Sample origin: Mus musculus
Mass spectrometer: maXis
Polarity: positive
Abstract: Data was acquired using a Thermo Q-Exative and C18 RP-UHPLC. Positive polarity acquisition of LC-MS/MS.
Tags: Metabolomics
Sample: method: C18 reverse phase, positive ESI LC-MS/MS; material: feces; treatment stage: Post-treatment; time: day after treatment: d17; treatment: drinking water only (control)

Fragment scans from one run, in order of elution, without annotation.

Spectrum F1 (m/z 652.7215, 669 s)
150.105 [74];
158.974 [69];
175.043 [90];
185.136 [69];
351.242 [74];
371.769 [80];
380.172 [69];
381.758 [80];
382.260 [82];
411.269 [73];
418.291 [71];
461.327 [81];
469.322 [101];
525.401 [88];
555.390 [102];
605.948 [72];
612.454 [82];
628.468 [84];
628.997 [74];
632.807 [80];
647.474 [103];
652.724 [999]

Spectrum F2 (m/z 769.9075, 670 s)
175.142 [20];
359.245 [19];
438.310 [36];
446.313 [27];
447.313 [20];
453.329 [26];
467.338 [23];
475.341 [24];
521.350 [17];
569.406 [21];
591.430 [22];
620.467 [19];
622.451 [20];
706.202 [24];
706.525 [22];
706.867 [27];
720.871 [115];
721.207 [144];
721.539 [115];
721.873 [42];
722.208 [37];
769.906 [999]

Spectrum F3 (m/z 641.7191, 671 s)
205.133 [84];
300.142 [75];
315.201 [86];
322.200 [76];
343.229 [84];
345.728 [76];
359.239 [105];
373.250 [90];
410.304 [77];
429.313 [92];
434.307 [89];
444.312 [81];
446.315 [91];
453.314 [87];
454.312 [87];
463.999 [88];
474.026 [95];
513.245 [78];
592.899 [80];
615.820 [91];
639.459 [105];
641.716 [999]

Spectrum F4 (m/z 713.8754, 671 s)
117.099 [305];
373.258 [353];
375.259 [364];
389.274 [448];
408.282 [309];
431.304 [999];
437.300 [310];
438.316 [572];
447.320 [396];
460.328 [427];
467.335 [332];
489.349 [481];
496.863 [389];
518.375 [337];
547.397 [387];
679.512 [393];
700.030 [328];
711.018 [319];
711.270 [300];
711.513 [436];
711.776 [314];
712.175 [292]

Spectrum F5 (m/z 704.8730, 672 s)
186.134 [258];
313.218 [296];
371.263 [340];
380.266 [296];
389.274 [999];
409.291 [858];
438.311 [504];
438.814 [306];
447.319 [440];
467.337 [582];
467.837 [580];
496.360 [516];
496.863 [319];
505.367 [575];
525.383 [637];
525.881 [324];
554.404 [417];
563.408 [423];
583.932 [254];
621.456 [432];
679.506 [593];
702.517 [296]

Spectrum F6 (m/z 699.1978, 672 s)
117.099 [475];
186.136 [302];
313.216 [466];
351.748 [437];
380.269 [822];
389.276 [557];
409.291 [999];
409.791 [362];
438.313 [572];
438.813 [659];
447.317 [686];
467.335 [732];
467.837 [380];
496.361 [533];
496.861 [624];
505.366 [457];
525.381 [478];
554.917 [300];
563.411 [433];
583.430 [313];
621.461 [331];
679.492 [290]

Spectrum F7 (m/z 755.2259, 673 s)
175.142 [27];
357.245 [26];
389.281 [25];
395.274 [24];
409.290 [38];
409.792 [24];
424.297 [33];
447.323 [26];
467.350 [24];
477.331 [37];
511.366 [28];
525.372 [27];
706.191 [159];
706.526 [184];
706.860 [201];
707.192 [147];
707.530 [47];
707.859 [24];
709.512 [25];
735.877 [59];
736.218 [30];
755.226 [999]

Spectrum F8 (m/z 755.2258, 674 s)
89.067 [19];
108.091 [24];
117.097 [22];
139.081 [20];
244.185 [30];
247.845 [21];
273.205 [22];
308.198 [19];
380.271 [21];
395.287 [25];
409.793 [20];
438.315 [24];
466.329 [19];
525.891 [26];
540.374 [20];
540.886 [20];
706.189 [183];
706.524 [290];
706.861 [140];
707.195 [52];
707.532 [31];
755.228 [999]

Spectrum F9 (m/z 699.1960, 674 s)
117.099 [403];
186.134 [407];
273.206 [414];
313.215 [462];
322.223 [357];
342.240 [362];
351.246 [469];
371.260 [498];
380.271 [908];
380.766 [399];
389.274 [646];
409.290 [827];
409.789 [348];
438.312 [999];
447.319 [772];
467.336 [494];
467.834 [414];
496.859 [467];
505.365 [362];
525.379 [548];
563.408 [617];
583.429 [418]

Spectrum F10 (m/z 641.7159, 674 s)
163.006 [128];
175.107 [77];
293.203 [74];
331.213 [74];
345.224 [107];
349.200 [110];
363.224 [94];
371.266 [74];
373.255 [77];
393.252 [70];
394.285 [71];
446.819 [109];
467.841 [70];
489.333 [86];
505.350 [125];
509.370 [77];
518.870 [95];
524.956 [86];
534.377 [72];
613.333 [71];
639.441 [92];
641.711 [999]

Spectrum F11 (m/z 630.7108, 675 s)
90.982 [272];
108.089 [173];
163.010 [168];
247.842 [211];
294.963 [170];
327.143 [191];
329.263 [206];
331.231 [170];
374.270 [211];
394.776 [214];
429.189 [214];
448.175 [208];
488.847 [175];
496.362 [180];
505.367 [180];
584.828 [229];
598.206 [186];
609.771 [170];
610.446 [168];
628.804 [175];
629.132 [305];
630.711 [999]

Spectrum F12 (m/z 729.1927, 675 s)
706.191 [947];
706.363 [74];
706.529 [999];
706.863 [664];
707.088 [52];
707.198 [409];
707.529 [167];
707.871 [82];
711.711 [43];
714.242 [46];
725.541 [102];
725.877 [45];
726.210 [55];
726.538 [81];
727.203 [53]

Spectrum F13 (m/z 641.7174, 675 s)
133.094 [100];
175.047 [96];
194.109 [103];
255.068 [103];
317.220 [106];
371.273 [114];
373.257 [177];
402.281 [146];
429.312 [197];
430.318 [97];
431.300 [114];
431.953 [98];
443.191 [103];
445.309 [111];
467.336 [101];
497.383 [97];
512.844 [97];
525.382 [118];
540.384 [107];
581.410 [100];
639.468 [224];
641.715 [999]

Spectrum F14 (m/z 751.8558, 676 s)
117.099 [86];
366.253 [82];
389.273 [76];
395.275 [102];
409.290 [76];
419.288 [70];
424.301 [73];
438.821 [70];
447.321 [76];
453.321 [78];
482.349 [78];
496.362 [75];
511.867 [114];
540.893 [100];
569.408 [82];
598.428 [73];
706.192 [675];
706.529 [999];
706.862 [576];
707.196 [300];
707.527 [125];
750.214 [69]

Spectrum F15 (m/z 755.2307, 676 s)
99.088 [20];
117.100 [17];
210.129 [13];
389.276 [14];
402.290 [13];
409.293 [32];
424.301 [19];
433.305 [15];
438.314 [20];
438.820 [13];
439.319 [13];
447.328 [23];
453.321 [19];
482.344 [25];
569.408 [14];
621.463 [20];
706.196 [82];
706.527 [108];
706.863 [107];
707.193 [76];
707.528 [36];
755.231 [999]

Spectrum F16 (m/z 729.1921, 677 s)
409.788 [57];
705.179 [47];
706.037 [41];
706.082 [51];
706.194 [999];
706.308 [51];
706.369 [92];
706.432 [69];
706.528 [993];
706.862 [656];
707.064 [53];
707.196 [394];
707.530 [203];
707.855 [98];
708.206 [55];
724.978 [40];
725.542 [45];
725.875 [219];
726.039 [42];
726.198 [159];
726.878 [68]

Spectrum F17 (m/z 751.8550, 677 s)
157.110 [89];
172.118 [65];
175.145 [71];
366.258 [66];
380.265 [75];
389.277 [68];
395.271 [64];
409.294 [141];
425.310 [77];
467.840 [67];
496.363 [71];
496.873 [64];
511.369 [100];
554.417 [66];
679.499 [78];
706.191 [999];
706.529 [840];
706.863 [685];
707.198 [390];
707.537 [111];
737.547 [64];
750.225 [68]

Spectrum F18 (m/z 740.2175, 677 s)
117.095 [98];
175.146 [77];
373.259 [107];
402.796 [66];
409.291 [80];
447.329 [71];
488.360 [65];
491.355 [80];
525.373 [72];
554.936 [78];
564.419 [66];
607.440 [86];
678.234 [103];
713.016 [64];
720.864 [223];
721.203 [135];
721.529 [139];
721.879 [73];
723.541 [85];
736.213 [78];
737.682 [69];
740.219 [999]

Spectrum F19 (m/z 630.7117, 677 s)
90.980 [137];
157.132 [188];
158.973 [164];
172.121 [148];
174.950 [123];
203.108 [119];
221.022 [206];
255.076 [149];
277.231 [123];
296.711 [169];
303.100 [126];
347.241 [123];
364.763 [142];
396.263 [137];
431.304 [151];
446.300 [124];
496.371 [156];
512.871 [135];
533.373 [126];
543.934 [123];
598.941 [128];
630.709 [999]

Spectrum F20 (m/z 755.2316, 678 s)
175.139 [10];
215.159 [10];
380.261 [14];
409.295 [22];
419.287 [12];
424.298 [28];
438.314 [17];
438.814 [12];
447.322 [14];
453.323 [18];
467.339 [12];
482.351 [12];
511.370 [16];
540.391 [22];
569.416 [11];
706.193 [65];
706.530 [84];
706.865 [70];
707.198 [25];
707.534 [19];
737.548 [12];
755.232 [999]

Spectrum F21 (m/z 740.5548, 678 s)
115.086 [28];
117.099 [35];
179.124 [27];
208.154 [30];
342.248 [25];
402.288 [24];
402.784 [26];
403.289 [23];
431.812 [24];
460.328 [21];
489.356 [30];
489.845 [23];
525.875 [24];
622.469 [21];
720.873 [60];
721.212 [48];
721.547 [31];
723.543 [24];
726.564 [19];
737.038 [29];
737.547 [26];
740.555 [999]

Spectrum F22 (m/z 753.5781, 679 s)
117.098 [190];
186.135 [102];
373.268 [100];
373.766 [111];
389.278 [102];
419.290 [108];
438.314 [205];
454.327 [93];
467.840 [169];
482.346 [175];
489.855 [114];
496.364 [117];
583.419 [98];
593.429 [119];
598.428 [117];
621.456 [99];
706.197 [801];
706.530 [999];
706.865 [626];
707.198 [446];
707.531 [154];
750.241 [102]

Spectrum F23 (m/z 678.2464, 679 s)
233.186 [77];
357.910 [77];
359.744 [87];
374.254 [83];
389.251 [84];
431.301 [86];
460.332 [81];
465.319 [100];
496.363 [100];
504.211 [77];
504.866 [75];
506.383 [96];
525.390 [119];
539.877 [76];
591.913 [77];
623.450 [76];
628.443 [90];
641.735 [111];
646.484 [80];
659.612 [78];
675.482 [85];
678.241 [999]

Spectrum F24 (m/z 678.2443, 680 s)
305.876 [53];
337.224 [51];
381.779 [53];
409.797 [52];
422.278 [51];
431.301 [56];
438.048 [52];
461.894 [50];
465.331 [53];
505.358 [52];
511.378 [63];
517.886 [58];
541.864 [52];
566.735 [59];
666.738 [57];
667.231 [73];
674.977 [53];
676.494 [64];
678.241 [999]

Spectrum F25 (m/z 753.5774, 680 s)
172.118 [111];
277.221 [111];
337.231 [158];
357.250 [146];
366.253 [155];
395.281 [197];
424.293 [116];
467.338 [137];
505.364 [135];
511.366 [269];
525.382 [139];
540.386 [117];
605.446 [116];
607.439 [122];
627.466 [129];
680.498 [127];
706.196 [999];
706.527 [882];
706.859 [561];
707.198 [345];
707.531 [218];
737.559 [117]

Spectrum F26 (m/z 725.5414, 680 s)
117.098 [55];
244.180 [49];
409.287 [81];
438.327 [59];
467.335 [50];
495.355 [48];
497.357 [43];
562.408 [50];
689.495 [44];
706.196 [277];
706.531 [460];
706.861 [256];
707.192 [93];
721.545 [56];
721.553 [71];
721.872 [136];
722.218 [48];
722.265 [55];
722.797 [54];
722.876 [52];
724.039 [44];
725.542 [999]

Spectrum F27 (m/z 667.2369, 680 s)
158.976 [192];
186.141 [116];
226.962 [214];
329.211 [115];
366.301 [105];
403.279 [104];
446.321 [141];
450.679 [109];
455.312 [102];
455.962 [101];
461.319 [194];
465.293 [104];
496.353 [112];
555.911 [109];
562.903 [120];
563.894 [196];
571.763 [117];
612.489 [198];
613.449 [131];
634.194 [166];
663.985 [102];
667.240 [999]

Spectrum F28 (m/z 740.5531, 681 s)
186.137 [23];
344.239 [15];
373.254 [13];
380.264 [20];
402.279 [15];
402.785 [12];
409.290 [37];
431.308 [22];
433.299 [18];
438.313 [18];
438.812 [16];
460.326 [25];
467.834 [12];
489.861 [15];
518.375 [33];
518.870 [12];
525.379 [13];
563.409 [15];
737.284 [14];
737.535 [15];
738.552 [13];
740.554 [999]

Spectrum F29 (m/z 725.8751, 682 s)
244.179 [34];
313.219 [35];
342.737 [32];
389.270 [36];
409.285 [34];
438.322 [38];
447.317 [39];
467.335 [60];
469.319 [33];
495.352 [40];
496.360 [54];
525.376 [41];
603.441 [35];
621.459 [41];
679.507 [43];
689.519 [46];
706.192 [243];
706.527 [282];
706.860 [127];
707.196 [36];
722.276 [33];
725.875 [999]

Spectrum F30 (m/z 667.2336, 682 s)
117.097 [109];
133.095 [76];
226.966 [133];
302.723 [86];
309.191 [82];
329.885 [79];
409.303 [96];
432.287 [105];
435.994 [92];
447.330 [79];
449.300 [78];
460.318 [79];
461.315 [77];
483.338 [102];
491.342 [84];
554.411 [108];
599.441 [133];
619.712 [77];
634.358 [81];
641.281 [102];
650.476 [103];
667.236 [999]

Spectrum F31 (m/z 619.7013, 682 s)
183.075 [135];
207.033 [126];
214.153 [146];
230.094 [114];
288.025 [126];
289.180 [137];
313.118 [114];
343.246 [146];
362.395 [119];
425.248 [148];
429.806 [119];
432.295 [117];
450.340 [133];
496.870 [128];
511.867 [123];
518.351 [117];
525.878 [150];
540.042 [180];
567.079 [126];
574.441 [133];
617.483 [124];
619.701 [999]

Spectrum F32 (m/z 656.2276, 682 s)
90.986 [116];
172.124 [85];
177.046 [91];
251.026 [89];
366.250 [83];
386.923 [84];
406.667 [88];
464.987 [89];
504.866 [109];
531.372 [95];
533.389 [113];
539.390 [88];
555.410 [101];
583.376 [90];
619.677 [92];
636.472 [90];
648.587 [106];
652.283 [94];
652.973 [98];
653.225 [116];
653.478 [132];
656.229 [999]

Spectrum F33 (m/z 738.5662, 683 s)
175.143 [439];
373.260 [586];
373.765 [537];
375.260 [406];
402.281 [620];
409.291 [796];
409.792 [445];
431.307 [554];
431.807 [661];
438.311 [481];
460.331 [404];
467.341 [738];
495.848 [394];
496.360 [576];
505.370 [409];
518.369 [488];
612.458 [394];
723.542 [396];
735.872 [443];
736.548 [449];
736.782 [550];
737.038 [999]

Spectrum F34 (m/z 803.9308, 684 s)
157.135 [46];
158.972 [44];
175.145 [48];
233.834 [41];
244.200 [44];
301.700 [37];
347.219 [41];
409.291 [60];
439.281 [38];
468.331 [59];
584.931 [38];
725.533 [51];
740.233 [92];
740.552 [54];
754.898 [88];
755.228 [152];
755.573 [83];
755.890 [108];
756.226 [57];
769.916 [38];
798.579 [42];
803.931 [999]

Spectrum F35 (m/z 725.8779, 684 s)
117.100 [32];
175.145 [12];
380.269 [31];
380.770 [17];
389.272 [32];
409.289 [27];
417.280 [13];
438.316 [27];
438.818 [14];
447.323 [28];
467.334 [37];
496.367 [18];
505.368 [15];
525.382 [14];
563.414 [16];
583.427 [17];
621.464 [15];
679.503 [23];
706.191 [32];
706.529 [35];
706.862 [16];
725.877 [999]

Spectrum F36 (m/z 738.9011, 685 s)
117.098 [565];
380.276 [798];
389.275 [480];
402.287 [572];
408.285 [404];
409.292 [457];
431.305 [756];
433.310 [524];
438.310 [848];
447.322 [459];
460.332 [745];
460.834 [464];
467.337 [678];
489.855 [633];
496.357 [587];
505.368 [454];
525.388 [407];
547.394 [502];
665.487 [492];
736.787 [848];
737.032 [999];
737.289 [620]

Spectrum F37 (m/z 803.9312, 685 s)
175.147 [43];
229.158 [33];
267.851 [33];
333.203 [47];
388.270 [48];
417.298 [40];
467.334 [59];
469.346 [33];
525.371 [44];
526.385 [46];
591.419 [38];
613.450 [39];
707.183 [47];
739.551 [32];
740.562 [32];
754.888 [86];
755.229 [67];
755.558 [54];
756.232 [47];
772.627 [33];
798.295 [34];
803.932 [999]

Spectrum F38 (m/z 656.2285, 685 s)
101.063 [61];
317.219 [54];
389.276 [50];
405.264 [52];
420.963 [55];
431.297 [50];
433.299 [52];
439.289 [53];
440.302 [52];
445.314 [88];
449.308 [64];
461.822 [55];
469.333 [53];
469.992 [53];
505.349 [57];
512.350 [77];
521.235 [53];
524.863 [51];
555.405 [85];
605.425 [73];
652.330 [52];
656.228 [999]

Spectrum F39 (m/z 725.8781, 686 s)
117.098 [16];
175.144 [14];
313.216 [12];
351.245 [14];
371.267 [14];
380.266 [17];
380.770 [13];
389.272 [16];
409.291 [21];
438.315 [29];
438.820 [19];
447.320 [32];
467.342 [26];
496.361 [26];
496.866 [14];
505.368 [15];
525.384 [17];
554.404 [14];
679.506 [12];
680.510 [15];
706.523 [12];
725.878 [999]

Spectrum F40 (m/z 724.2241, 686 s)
175.143 [432];
186.135 [497];
313.215 [384];
342.245 [341];
380.268 [692];
380.769 [354];
389.275 [442];
409.292 [375];
409.795 [357];
438.315 [999];
438.822 [481];
447.321 [365];
467.338 [937];
467.835 [430];
496.359 [340];
496.863 [470];
505.365 [607];
525.382 [400];
563.410 [503];
621.460 [490];
679.500 [432];
720.862 [353]

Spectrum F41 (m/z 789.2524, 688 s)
117.096 [37];
157.130 [33];
165.105 [43];
285.181 [30];
409.289 [52];
417.293 [30];
419.294 [41];
446.312 [33];
534.377 [35];
547.403 [37];
591.420 [36];
612.449 [35];
620.950 [36];
637.449 [30];
726.222 [30];
740.214 [59];
740.548 [184];
740.883 [114];
741.219 [66];
741.570 [46];
785.594 [40];
789.255 [999]

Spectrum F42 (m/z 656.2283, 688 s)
87.059 [72];
151.093 [77];
206.859 [69];
229.151 [65];
338.714 [94];
380.765 [64];
389.281 [64];
402.789 [70];
403.286 [64];
409.293 [121];
418.775 [64];
446.316 [72];
447.333 [65];
458.320 [67];
488.851 [67];
517.161 [94];
540.725 [73];
615.039 [77];
621.459 [97];
650.456 [66];
654.722 [79];
656.228 [999]

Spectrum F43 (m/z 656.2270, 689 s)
219.169 [61];
221.017 [87];
265.312 [63];
313.209 [60];
315.211 [125];
354.244 [63];
360.833 [67];
364.760 [67];
409.797 [61];
416.296 [65];
417.290 [81];
421.950 [67];
525.381 [63];
554.419 [61];
605.446 [77];
626.391 [77];
629.824 [67];
640.571 [72];
652.299 [77];
652.973 [66];
654.419 [67];
656.229 [999]

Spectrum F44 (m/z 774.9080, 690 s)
371.257 [54];
438.310 [61];
475.311 [86];
481.330 [55];
497.384 [72];
582.430 [73];
583.426 [56];
704.250 [58];
709.507 [65];
721.106 [56];
725.536 [200];
725.877 [416];
726.210 [422];
726.540 [412];
726.887 [169];
727.006 [61];
727.204 [59];
754.213 [54];
754.895 [61];
768.900 [56];
770.229 [66];
774.913 [999]

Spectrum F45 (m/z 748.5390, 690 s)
134.001 [42];
157.144 [50];
373.255 [58];
701.868 [43];
706.857 [48];
707.520 [50];
720.197 [46];
725.544 [639];
725.774 [49];
725.876 [999];
725.975 [42];
726.015 [43];
726.023 [42];
726.079 [52];
726.211 [651];
726.544 [381];
726.880 [133];
727.209 [100];
728.460 [47];
745.550 [70];
746.216 [64];
746.548 [67]

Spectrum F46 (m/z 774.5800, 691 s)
108.094 [39];
366.255 [26];
371.264 [37];
431.297 [32];
453.318 [36];
460.340 [31];
467.837 [42];
482.353 [29];
482.852 [33];
496.367 [32];
511.372 [43];
511.866 [27];
525.891 [51];
555.410 [30];
569.422 [28];
725.545 [196];
725.877 [227];
726.212 [259];
726.546 [185];
726.872 [38];
767.573 [32];
774.579 [999]

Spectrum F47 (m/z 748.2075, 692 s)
81.074 [58];
343.234 [62];
409.313 [80];
585.449 [54];
615.731 [53];
679.234 [52];
704.247 [53];
714.771 [91];
715.269 [52];
725.543 [837];
725.878 [999];
725.975 [65];
726.213 [668];
726.545 [296];
726.882 [253];
727.381 [58];
730.159 [54];
744.897 [58];
745.236 [69];
745.555 [84];
745.883 [72];
746.217 [54]

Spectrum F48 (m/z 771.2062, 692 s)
117.100 [82];
380.266 [108];
424.303 [69];
438.319 [101];
453.329 [150];
453.821 [88];
460.334 [64];
467.339 [65];
481.339 [96];
496.357 [120];
496.863 [92];
583.427 [69];
709.519 [84];
725.327 [71];
725.544 [999];
725.876 [916];
726.212 [748];
726.548 [431];
726.877 [193];
727.209 [67];
727.470 [62];
767.556 [63]

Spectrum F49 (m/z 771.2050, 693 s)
117.096 [78];
328.728 [90];
409.290 [141];
419.282 [76];
424.300 [94];
438.314 [83];
453.315 [106];
467.334 [73];
467.847 [88];
477.342 [75];
482.843 [79];
563.434 [87];
621.456 [92];
710.528 [92];
715.024 [78];
725.237 [87];
725.542 [999];
725.875 [972];
726.211 [998];
726.544 [428];
726.876 [136];
769.565 [113]

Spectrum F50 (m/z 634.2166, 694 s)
97.076 [183];
132.998 [200];
158.971 [505];
203.114 [179];
231.145 [167];
240.977 [169];
316.102 [165];
321.052 [186];
359.243 [162];
389.284 [256];
399.213 [183];
424.298 [174];
460.332 [174];
533.378 [212];
555.405 [169];
590.544 [214];
598.452 [188];
599.574 [179];
601.347 [169];
620.813 [190];
630.325 [176];
634.218 [999]

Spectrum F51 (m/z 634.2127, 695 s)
89.066 [143];
90.982 [175];
158.974 [170];
163.007 [185];
255.074 [149];
270.156 [160];
276.255 [145];
405.261 [164];
424.295 [151];
444.324 [151];
469.323 [143];
496.323 [145];
525.386 [215];
531.405 [147];
555.409 [173];
577.404 [151];
606.449 [162];
618.946 [156];
621.684 [170];
624.488 [177];
632.501 [173];
634.212 [999]

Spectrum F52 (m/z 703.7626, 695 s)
147.926 [174];
158.975 [235];
337.230 [160];
354.229 [192];
407.955 [165];
467.334 [160];
482.339 [246];
489.348 [163];
493.699 [158];
506.380 [188];
524.680 [160];
554.403 [294];
563.420 [181];
565.424 [174];
591.418 [170];
651.468 [185];
657.121 [219];
666.983 [160];
689.478 [163];
692.760 [160];
701.861 [269];
703.765 [999]

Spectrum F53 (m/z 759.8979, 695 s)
118.108 [43];
224.150 [46];
266.201 [39];
295.223 [42];
313.216 [59];
342.740 [37];
380.769 [55];
409.289 [36];
460.333 [66];
467.830 [54];
489.846 [66];
505.368 [38];
663.974 [81];
678.860 [37];
706.875 [39];
720.947 [43];
725.539 [43];
725.870 [38];
737.549 [39];
740.221 [76];
740.549 [44];
759.904 [999]

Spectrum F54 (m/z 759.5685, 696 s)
117.104 [54];
157.134 [77];
175.143 [58];
224.162 [48];
233.193 [62];
301.034 [48];
408.313 [55];
438.327 [74];
467.512 [60];
489.349 [83];
518.890 [48];
525.400 [58];
621.457 [60];
706.518 [88];
712.061 [53];
726.199 [56];
740.204 [68];
740.544 [77];
741.239 [60];
756.510 [53];
757.555 [70];
759.569 [999]

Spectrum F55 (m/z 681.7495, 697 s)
151.096 [119];
175.045 [187];
343.239 [147];
402.277 [152];
410.775 [128];
440.319 [147];
473.342 [131];
484.668 [126];
512.379 [128];
518.877 [122];
536.578 [133];
555.738 [119];
569.913 [130];
585.429 [138];
600.426 [144];
633.458 [130];
645.237 [133];
666.226 [120];
667.492 [117];
678.239 [128];
678.669 [123];
681.750 [999]

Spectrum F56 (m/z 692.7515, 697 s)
158.976 [122];
175.144 [146];
349.217 [118];
350.236 [131];
382.939 [136];
389.770 [124];
418.777 [118];
422.283 [121];
433.288 [172];
437.251 [245];
460.326 [132];
490.332 [132];
499.678 [124];
519.381 [118];
562.386 [132];
563.379 [170];
592.910 [182];
621.440 [170];
647.456 [182];
672.485 [127];
688.990 [118];
692.754 [999]

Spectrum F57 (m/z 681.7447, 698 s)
90.982 [183];
99.091 [136];
151.094 [103];
333.203 [126];
366.767 [116];
371.269 [116];
372.247 [110];
374.259 [126];
409.175 [110];
410.966 [130];
446.314 [122];
459.988 [113];
613.933 [110];
619.106 [110];
626.016 [107];
633.635 [120];
657.822 [104];
664.221 [178];
678.244 [149];
678.739 [115];
679.235 [106];
681.746 [999]

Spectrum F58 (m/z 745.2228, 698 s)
116.090 [41];
117.097 [67];
158.976 [43];
306.225 [42];
313.737 [48];
381.257 [41];
438.314 [76];
445.316 [47];
467.343 [59];
496.352 [62];
496.872 [51];
505.358 [49];
561.392 [46];
719.540 [53];
725.537 [385];
725.627 [58];
725.873 [378];
726.201 [383];
726.540 [126];
728.549 [49];
743.503 [42];
745.222 [999]

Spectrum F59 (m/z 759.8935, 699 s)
221.013 [17];
273.198 [18];
373.253 [18];
389.268 [23];
402.285 [31];
402.777 [20];
409.292 [16];
429.798 [22];
460.333 [26];
467.329 [19];
496.358 [26];
518.370 [23];
518.873 [17];
525.381 [17];
547.396 [28];
547.891 [22];
554.401 [16];
576.411 [24];
607.435 [16];
679.496 [20];
737.542 [18];
759.894 [999]

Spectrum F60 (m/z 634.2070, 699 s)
157.133 [102];
158.814 [93];
163.010 [103];
226.962 [134];
327.244 [157];
373.270 [103];
387.256 [115];
409.294 [144];
439.302 [109];
446.814 [99];
460.830 [99];
470.323 [98];
508.696 [103];
512.866 [95];
525.522 [99];
525.909 [144];
584.442 [106];
607.597 [99];
612.417 [112];
613.989 [103];
631.483 [126];
634.207 [999]

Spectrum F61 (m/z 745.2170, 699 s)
117.098 [31];
157.115 [28];
186.132 [47];
215.156 [37];
273.207 [28];
331.229 [27];
351.246 [36];
351.742 [32];
371.263 [30];
389.268 [30];
409.289 [37];
438.313 [40];
725.536 [157];
725.869 [135];
726.211 [68];
726.536 [26];
726.547 [26];
726.883 [33];
740.242 [30];
741.216 [41];
743.536 [34];
745.217 [999]

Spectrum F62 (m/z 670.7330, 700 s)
81.041 [94];
158.974 [177];
163.008 [126];
191.137 [92];
381.254 [126];
405.946 [97];
435.969 [100];
441.341 [93];
453.315 [105];
468.324 [136];
504.861 [142];
577.900 [102];
615.788 [92];
620.444 [103];
627.396 [93];
656.477 [109];
656.966 [108];
666.971 [93];
667.229 [122];
667.445 [132];
668.506 [120];
670.730 [999]

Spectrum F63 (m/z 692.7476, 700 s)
144.085 [173];
206.146 [160];
372.243 [153];
425.777 [153];
440.652 [179];
451.269 [153];
476.320 [220];
489.340 [149];
511.377 [185];
525.370 [162];
576.419 [166];
659.496 [164];
665.965 [151];
666.514 [168];
672.090 [183];
679.495 [158];
682.795 [179];
687.505 [151];
688.751 [188];
689.743 [153];
691.191 [151];
692.749 [999]
